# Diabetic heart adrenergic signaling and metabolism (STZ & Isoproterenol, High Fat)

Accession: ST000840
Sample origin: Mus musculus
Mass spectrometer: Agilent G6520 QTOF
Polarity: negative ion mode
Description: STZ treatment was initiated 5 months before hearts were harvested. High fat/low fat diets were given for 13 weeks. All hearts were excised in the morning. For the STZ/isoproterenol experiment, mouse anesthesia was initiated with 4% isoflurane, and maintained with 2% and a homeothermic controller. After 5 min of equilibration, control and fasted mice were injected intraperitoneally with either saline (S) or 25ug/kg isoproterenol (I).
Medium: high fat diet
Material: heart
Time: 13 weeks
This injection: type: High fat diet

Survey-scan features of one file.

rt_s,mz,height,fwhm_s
1991,465.128,1.3e3,17
1991,777.510,1.1e3,21
1995,407.149,1.5e3,62
1996,834.529,8.6e2,30
1998,331.261,1.5e3,152
1999,755.474,1.7e3,180
1999,770.531,1.3e3,84
1999,716.503,1.0e3,35
2001,841.560,1.7e3,180
2001,652.579,9.3e2,21
2002,873.577,1.5e3,144
2002,601.219,8.8e2,13
2002,232.998,8.3e2,66
2003,406.151,2.6e3,288
2003,359.112,8.1e2,62
2006,778.526,1.7e3,68
2007,753.467,1.0e3,26
2007,721.471,9.0e2,32
2008,120.036,1.1e3,101
2008,798.497,8.3e2,9
2010,904.535,8.7e2,53
2011,808.565,3.5e3,184
2011,289.055,8.3e2,19
2012,776.515,4.1e3,50
2012,465.123,1.3e3,37
2014,280.231,3.5e3,116
2014,675.503,1.5e3,87
2014,653.468,1.1e3,64
2015,652.578,1.0e3,13
2015,208.068,9.6e2,41
2016,739.479,8.3e2,19
2017,1159.970,1.0e3,256
2018,866.552,1.4e3,111
2018,745.474,1.3e3,31
2018,712.442,1.0e3,46
2022,593.559,1.5e3,156
2022,781.496,9.7e2,13
2022,779.532,8.3e2,67
2023,652.468,1.1e3,51
2024,817.558,9.0e2,35
